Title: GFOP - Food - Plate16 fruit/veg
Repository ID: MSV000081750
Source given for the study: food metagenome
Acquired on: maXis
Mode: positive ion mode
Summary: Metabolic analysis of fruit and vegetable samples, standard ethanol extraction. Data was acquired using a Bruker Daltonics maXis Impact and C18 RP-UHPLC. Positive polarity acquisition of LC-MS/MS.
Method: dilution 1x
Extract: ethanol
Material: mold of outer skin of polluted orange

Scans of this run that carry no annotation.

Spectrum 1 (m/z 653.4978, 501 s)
30-100%	653.497
5-30%	355.246,651.296
0-5%	489.263,321.242,356.247,185.020,322.243,490.263,184.072

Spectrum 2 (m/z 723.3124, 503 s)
30-100%	538.160,723.315,539.165
5-30%	721.509,540.169,240.003,337.140,409.162
0-5%	410.168,377.136,561.278,203.033,562.289,339.223

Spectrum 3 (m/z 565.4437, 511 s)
30-100%	565.445
5-30%	281.210
0-5%	307.224,282.280,282.218,563.382,308.231,325.237,506.359

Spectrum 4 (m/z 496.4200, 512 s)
30-100%	133.084,453.301,89.061,283.176,494.371,184.073

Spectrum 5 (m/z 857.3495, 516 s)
30-100%	857.350,543.199
5-30%	695.319,544.203,515.203,243.103,283.094,244.105
0-5%	696.323,184.074,261.115,189.052,516.212,262.120

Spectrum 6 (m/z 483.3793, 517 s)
30-100%	483.380
5-30%	481.360,480.348,358.242

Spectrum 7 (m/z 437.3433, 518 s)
30-100%	219.174
5-30%	220.178,339.217,163.110,201.163,357.236,149.098,145.104,86.097,121.102,133.101,123.121,341.232,339.160

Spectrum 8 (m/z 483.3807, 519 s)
30-100%	483.381
5-30%	481.364,480.348

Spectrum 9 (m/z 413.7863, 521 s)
30-100%	339.221,357.230,359.246,340.223
5-30%	163.015,86.098,124.999,341.238,184.073,321.212,181.028,360.242,358.234,258.041

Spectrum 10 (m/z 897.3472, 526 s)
30-100%	897.347,543.200,696.327,515.204
5-30%	697.329,544.199,516.210,243.101,695.318,283.093,261.113,628.266,698.337,507.272

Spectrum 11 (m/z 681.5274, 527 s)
30-100%	681.528
5-30%	369.261
0-5%	335.256,370.265,336.258

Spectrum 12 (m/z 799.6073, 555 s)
30-100%	184.073
5-30%	788.624,146.982,789.621,751.524,627.532,185.077,195.002,605.547
0-5%	628.539,606.548,603.540,752.528

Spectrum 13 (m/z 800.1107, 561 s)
30-100%	184.074
5-30%	788.620,751.528,146.983,185.079,605.551,627.534
0-5%	195.002,752.529,789.618,124.999,628.536

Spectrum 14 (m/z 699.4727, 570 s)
30-100%	699.480
5-30%	603.530,447.299,621.410,577.525

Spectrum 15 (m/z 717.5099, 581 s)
30-100%	577.516,575.502
5-30%	578.523,117.090,389.253,576.507,239.236,579.520,505.339,59.052,621.419,313.267,233.176,679.455

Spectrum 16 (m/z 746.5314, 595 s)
30-100%	603.535,605.550,604.539,579.534,606.553
5-30%	265.252,602.524,577.523,184.075,621.419,308.294,447.294,117.094,578.522

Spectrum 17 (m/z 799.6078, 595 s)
30-100%	184.073
5-30%	146.982,788.617,751.532,195.006,627.537,628.535,789.623,185.076
0-5%	752.532,605.552,606.557,579.534,790.609

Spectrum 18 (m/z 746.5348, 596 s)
30-100%	603.535,605.551,604.539,579.534
5-30%	606.556,184.074,602.519,577.521,265.254,447.296,339.291,308.295,505.333,389.248

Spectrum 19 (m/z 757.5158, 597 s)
30-100%	184.073
5-30%	757.519
0-5%	185.079,577.522

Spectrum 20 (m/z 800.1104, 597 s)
30-100%	184.074
5-30%	146.982,788.616,627.527,751.531,195.003,185.077,789.618,605.548
0-5%	628.528,86.095,125.002,506.365,752.518

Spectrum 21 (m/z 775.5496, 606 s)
30-100%	184.073,195.003,605.552
5-30%	579.534,447.291,117.090,603.536,773.531,389.251,606.551,563.373,737.508,313.199,505.338

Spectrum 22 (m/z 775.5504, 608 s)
30-100%	184.074,195.002,605.550
5-30%	603.532,579.535,606.554,773.532,175.129,447.301,604.536,505.339,621.419,580.539,117.091

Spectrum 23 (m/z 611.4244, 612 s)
30-100%	611.425
0-5%	173.157

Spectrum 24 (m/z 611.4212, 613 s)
30-100%	611.422
0-5%	611.331

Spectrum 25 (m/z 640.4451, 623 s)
30-100%	640.445
5-30%	173.155
0-5%	369.270

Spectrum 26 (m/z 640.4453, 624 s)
30-100%	640.444
0-5%	173.148,311.291

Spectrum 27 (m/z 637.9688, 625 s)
30-100%	283.262

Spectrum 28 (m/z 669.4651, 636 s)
30-100%	669.465
5-30%	667.405,173.154

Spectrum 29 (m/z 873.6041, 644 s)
30-100%	873.602
5-30%	447.295,505.335
0-5%	810.593,621.418,795.539,389.253,737.500,175.130,869.717,331.207,563.375,853.580,870.718

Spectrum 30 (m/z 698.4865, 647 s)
30-100%	698.488
5-30%	603.532
0-5%	173.154
